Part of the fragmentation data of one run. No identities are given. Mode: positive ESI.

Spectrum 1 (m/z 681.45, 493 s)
681.42 <100>
663.42 <15>
623.38 <37>
621.39 <16>
605.38 <20>
603.38 <17>
589.35 <28>
545.34 <16>
308.02 <15>
299.17 <17>

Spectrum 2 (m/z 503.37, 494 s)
503.34 <100>
500.36 <38>
478.33 <28>
431.95 <30>
410.27 <28>
322.88 <28>
266.39 <28>
249.14 <30>
173.47 <32>
104.11 <28>

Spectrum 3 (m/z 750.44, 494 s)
712.43 <28>
712.39 <36>
711.39 <47>
710.38 <46>
709.38 <100>
703.45 <22>
197.54 <20>
184.07 <38>
109.12 <23>
106.07 <24>

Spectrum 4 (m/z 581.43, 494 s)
429.72 <64>
300.08 <76>
291.09 <59>
259.17 <54>
199.15 <100>
192.15 <63>
153.06 <58>
135.36 <58>
121.10 <77>
119.09 <53>

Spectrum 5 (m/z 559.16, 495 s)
559.13 <100>
502.34 <27>
437.15 <27>
399.79 <30>
353.16 <31>
308.90 <43>
299.90 <31>
222.98 <29>
169.04 <26>
146.06 <27>

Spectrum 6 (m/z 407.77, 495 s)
384.64 <32>
369.15 <100>
351.15 <36>
338.09 <37>
336.86 <34>
333.15 <40>
290.16 <34>
281.06 <32>
271.14 <32>
262.23 <34>

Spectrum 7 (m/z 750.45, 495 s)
712.38 <38>
711.38 <100>
710.39 <74>
709.38 <83>
681.40 <24>
617.38 <24>
602.72 <24>
595.73 <25>
407.18 <24>
184.07 <50>

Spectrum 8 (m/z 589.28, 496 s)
589.45 <49>
589.27 <78>
587.23 <100>
531.26 <39>
412.29 <39>
390.85 <37>
327.25 <36>
313.21 <36>
295.20 <34>
267.66 <39>

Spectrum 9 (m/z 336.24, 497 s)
332.22 <21>
331.22 <15>
314.21 <15>
313.20 <69>
296.20 <30>
295.19 <100>
274.73 <11>
198.31 <12>
119.08 <11>
47.33 <10>

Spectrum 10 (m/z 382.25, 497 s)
382.44 <19>
331.25 <9>
331.22 <15>
315.20 <10>
314.21 <20>
313.20 <33>
296.20 <32>
295.19 <100>
98.18 <9>
63.85 <9>

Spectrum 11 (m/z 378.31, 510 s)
378.26 <29>
341.24 <35>
245.66 <41>
245.16 <100>
223.05 <36>
208.14 <24>
194.45 <23>
172.03 <23>
112.03 <23>
45.20 <30>

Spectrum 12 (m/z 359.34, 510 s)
321.85 <95>
303.89 <80>
291.39 <88>
243.87 <85>
220.93 <87>
192.61 <82>
179.10 <100>
162.96 <83>
134.72 <83>
104.97 <80>

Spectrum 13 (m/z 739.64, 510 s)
579.33 <9>
382.30 <20>
381.30 <100>
380.19 <11>
361.15 <9>
341.30 <9>
311.21 <10>
198.98 <9>
184.07 <10>
104.11 <10>

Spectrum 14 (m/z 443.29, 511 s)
443.32 <44>
387.21 <48>
383.20 <35>
359.24 <58>
343.24 <40>
341.24 <100>
324.23 <42>
323.22 <72>
226.94 <36>
202.06 <43>

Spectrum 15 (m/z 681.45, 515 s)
681.40 <100>
663.42 <41>
623.38 <37>
430.29 <29>
389.25 <34>
361.17 <39>
348.15 <50>
341.18 <29>
334.24 <29>
315.16 <32>

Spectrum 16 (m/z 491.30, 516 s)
491.28 <45>
489.31 <89>
475.26 <75>
475.26 <100>
450.37 <46>
312.87 <44>
308.91 <60>
288.92 <59>
233.44 <45>
183.18 <44>

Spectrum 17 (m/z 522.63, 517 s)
522.60 <100>
479.27 <13>
385.22 <4>
369.36 <5>
346.84 <4>
339.90 <4>
329.57 <4>
320.18 <4>
306.62 <4>
191.12 <5>

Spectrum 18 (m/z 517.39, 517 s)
517.36 <100>
485.35 <15>
479.27 <17>
454.80 <12>
444.25 <11>
292.91 <11>
292.19 <11>
276.47 <11>
193.16 <12>
191.10 <18>

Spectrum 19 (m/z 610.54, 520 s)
610.51 <69>
549.38 <75>
277.22 <72>
250.14 <68>
223.11 <69>
208.00 <100>
157.10 <67>
147.12 <76>
137.14 <69>
118.77 <72>

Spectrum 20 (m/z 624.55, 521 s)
624.53 <100>
460.32 <19>
452.89 <19>
368.28 <32>
305.07 <19>
251.18 <22>
244.15 <20>
125.10 <24>
67.39 <24>
45.13 <23>

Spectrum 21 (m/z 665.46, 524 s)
665.42 <100>
473.08 <23>
455.55 <25>
380.30 <23>
362.17 <20>
266.16 <24>
265.15 <22>
232.11 <21>
194.10 <31>
184.08 <22>

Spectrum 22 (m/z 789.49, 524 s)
789.55 <13>
789.46 <100>
728.48 <15>
652.25 <12>
610.33 <13>
527.77 <12>
516.26 <18>
515.26 <41>
203.14 <13>
184.07 <64>

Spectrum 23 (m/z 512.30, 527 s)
512.27 <35>
510.56 <19>
431.73 <16>
374.69 <17>
374.17 <22>
361.67 <21>
361.16 <46>
342.19 <30>
341.18 <100>
315.16 <29>

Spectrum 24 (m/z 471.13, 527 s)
471.10 <17>
340.79 <16>
288.02 <14>
189.12 <15>
188.62 <15>
188.12 <38>
172.12 <100>
130.97 <14>
116.08 <18>
116.05 <45>

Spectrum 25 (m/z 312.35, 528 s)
312.32 <100>
312.21 <29>
310.32 <43>
273.89 <30>
242.28 <30>
241.07 <33>
210.16 <38>
201.08 <30>
140.93 <32>
53.68 <39>

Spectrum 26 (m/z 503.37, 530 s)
503.43 <27>
503.34 <100>
501.36 <27>
471.30 <25>
415.20 <25>
374.84 <32>
371.26 <23>
315.18 <24>
308.22 <25>
129.07 <23>

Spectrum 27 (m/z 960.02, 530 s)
887.97 <45>
881.15 <39>
815.68 <39>
625.11 <42>
624.83 <40>
588.29 <36>
505.44 <39>
439.15 <38>
367.30 <39>
140.99 <100>

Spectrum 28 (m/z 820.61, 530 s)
820.58 <62>
820.56 <40>
820.55 <70>
817.38 <37>
603.81 <33>
566.26 <35>
431.16 <29>
184.07 <100>
131.09 <37>
117.07 <32>

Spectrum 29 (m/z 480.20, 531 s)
442.15 <14>
441.14 <32>
440.15 <29>
439.14 <100>
303.20 <18>
301.19 <35>
230.88 <16>
228.88 <30>
220.89 <11>
218.89 <21>

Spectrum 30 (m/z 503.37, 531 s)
503.35 <100>
501.29 <27>
474.99 <18>
471.38 <21>
471.32 <25>
441.42 <21>
327.22 <21>
325.09 <19>
109.10 <19>
104.97 <19>

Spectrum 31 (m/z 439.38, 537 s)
437.23 <83>
436.50 <100>
392.42 <45>
376.64 <50>
376.41 <47>
346.16 <46>
240.93 <43>
240.26 <50>
168.17 <45>
102.09 <64>

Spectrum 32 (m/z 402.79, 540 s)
373.23 <20>
342.18 <45>
341.18 <100>
323.17 <23>
283.26 <22>
260.66 <23>
233.13 <20>
162.94 <31>
158.97 <21>
105.10 <19>

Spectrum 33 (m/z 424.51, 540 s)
424.58 <15>
424.49 <100>
359.02 <12>
331.89 <9>
293.88 <9>
228.26 <10>
222.91 <18>
140.14 <9>
67.45 <9>
61.87 <9>

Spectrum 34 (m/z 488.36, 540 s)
488.42 <25>
488.33 <100>
488.27 <24>
486.51 <24>
443.32 <20>
356.30 <23>
351.23 <21>
349.27 <20>
341.19 <26>
309.92 <19>

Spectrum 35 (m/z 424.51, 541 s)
424.48 <100>
387.16 <12>
360.84 <11>
353.29 <11>
315.17 <11>
271.15 <12>
240.92 <21>
222.90 <20>
200.96 <11>
184.08 <12>

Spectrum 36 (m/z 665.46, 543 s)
665.56 <39>
665.42 <100>
663.52 <20>
647.38 <19>
605.40 <22>
357.28 <20>
226.95 <20>
182.17 <22>
165.17 <20>
147.11 <20>

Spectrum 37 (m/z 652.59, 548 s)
652.55 <100>
650.54 <8>
466.28 <8>
452.37 <8>
396.32 <12>
208.18 <11>
195.13 <8>
189.16 <9>
165.18 <8>
165.16 <11>

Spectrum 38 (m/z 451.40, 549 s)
451.38 <100>
449.25 <79>
316.10 <43>
312.90 <28>
275.11 <28>
270.17 <40>
246.14 <29>
196.20 <31>
189.03 <43>
97.11 <35>

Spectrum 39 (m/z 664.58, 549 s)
664.54 <100>
583.62 <32>
527.26 <30>
380.31 <46>
375.11 <28>
364.22 <29>
295.19 <54>
251.20 <28>
158.00 <29>
151.14 <35>

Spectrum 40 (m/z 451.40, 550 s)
451.50 <34>
451.37 <100>
431.22 <26>
329.38 <21>
329.19 <29>
297.62 <23>
253.10 <21>
214.26 <22>
111.12 <30>
108.06 <24>

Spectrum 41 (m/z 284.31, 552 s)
284.29 <44>
282.27 <32>
267.27 <47>
266.28 <100>
264.26 <26>
210.23 <33>
126.12 <31>
112.11 <47>
98.10 <48>
61.23 <26>

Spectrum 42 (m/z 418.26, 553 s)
342.19 <32>
341.18 <100>
333.24 <24>
316.16 <43>
315.16 <53>
208.11 <23>
159.00 <36>
145.10 <22>
131.09 <19>
57.45 <20>

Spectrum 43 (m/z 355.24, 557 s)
289.18 <33>
288.18 <38>
287.18 <100>
244.32 <32>
233.11 <32>
231.11 <51>
217.14 <38>
211.10 <32>
201.07 <33>
150.33 <34>

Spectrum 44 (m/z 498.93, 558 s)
450.26 <18>
325.06 <17>
322.87 <28>
294.12 <17>
284.31 <21>
226.95 <46>
212.28 <19>
172.12 <40>
158.96 <100>
121.11 <19>

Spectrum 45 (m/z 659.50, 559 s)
644.76 <29>
604.46 <40>
603.47 <100>
528.84 <30>
519.43 <39>
481.82 <27>
479.33 <31>
395.24 <27>
309.20 <30>
183.07 <28>

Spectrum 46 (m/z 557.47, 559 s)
557.44 <46>
557.43 <52>
557.34 <21>
554.86 <21>
491.39 <22>
285.30 <46>
284.30 <100>
262.90 <33>
241.91 <23>
220.94 <35>

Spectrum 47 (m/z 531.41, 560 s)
531.38 <100>
529.22 <12>
449.25 <10>
300.89 <14>
222.91 <10>
205.20 <12>
136.12 <11>
104.97 <11>
77.62 <12>
56.92 <11>

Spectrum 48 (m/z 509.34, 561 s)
509.40 <10>
509.31 <100>
464.38 <9>
372.16 <9>
371.20 <8>
371.16 <12>
262.90 <9>
258.90 <11>
230.75 <10>
202.12 <10>

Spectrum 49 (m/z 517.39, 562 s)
517.36 <100>
515.39 <11>
514.49 <11>
499.35 <12>
485.34 <18>
343.84 <13>
282.91 <11>
236.76 <13>
197.07 <12>
151.14 <14>

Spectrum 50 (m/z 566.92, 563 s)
567.22 <28>
566.65 <17>
512.58 <14>
479.34 <13>
407.75 <16>
392.86 <14>
362.93 <28>
226.95 <100>
215.92 <14>
158.97 <13>

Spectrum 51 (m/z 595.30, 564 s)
595.24 <100>
593.42 <39>
592.35 <44>
577.25 <40>
549.23 <54>
523.29 <40>
310.30 <44>
298.32 <49>
265.30 <37>
250.18 <39>

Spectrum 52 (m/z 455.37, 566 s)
453.52 <100>
453.39 <32>
452.63 <28>
452.58 <33>
452.52 <92>
452.51 <94>
451.37 <28>
413.28 <32>
246.19 <35>
237.01 <32>

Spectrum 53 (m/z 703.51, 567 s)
703.47 <74>
548.81 <24>
533.74 <21>
363.35 <36>
362.34 <100>
305.20 <20>
226.95 <77>
216.94 <19>
193.08 <21>
158.97 <22>

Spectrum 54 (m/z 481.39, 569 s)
481.56 <31>
481.36 <100>
478.61 <25>
472.97 <26>
462.51 <42>
447.18 <27>
441.29 <32>
405.24 <25>
373.23 <26>
49.05 <27>

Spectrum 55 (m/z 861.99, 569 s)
850.68 <12>
795.50 <12>
524.59 <11>
523.59 <57>
522.60 <100>
482.37 <18>
481.36 <14>
481.36 <29>
405.11 <9>
184.07 <9>

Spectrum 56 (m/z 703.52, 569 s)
703.64 <16>
703.48 <100>
571.41 <16>
483.78 <15>
364.35 <24>
362.94 <44>
362.35 <23>
226.99 <15>
226.95 <85>
142.97 <16>

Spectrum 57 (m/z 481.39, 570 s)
481.52 <50>
481.37 <76>
481.36 <100>
481.27 <40>
479.21 <29>
421.23 <28>
337.40 <31>
256.26 <33>
162.94 <28>
59.67 <32>

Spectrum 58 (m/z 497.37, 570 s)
495.56 <37>
494.57 <26>
494.17 <16>
342.17 <17>
322.87 <26>
226.96 <24>
158.97 <100>
156.14 <20>
150.66 <16>
90.97 <15>

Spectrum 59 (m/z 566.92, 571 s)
497.50 <13>
423.74 <13>
360.83 <13>
345.87 <16>
324.84 <18>
281.29 <13>
270.32 <17>
226.95 <100>
163.00 <14>
158.96 <51>

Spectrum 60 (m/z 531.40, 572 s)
531.46 <13>
531.38 <100>
529.33 <16>
499.41 <13>
499.34 <21>
483.38 <13>
394.20 <13>
313.12 <13>
240.92 <21>
109.11 <13>

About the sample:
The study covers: Acropora yongei, Pocillopora damicornis, Bryopsis, Halimeda
MS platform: maXis
This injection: method: maXis instrument
Title: coral-algae laboratory interaction experiments
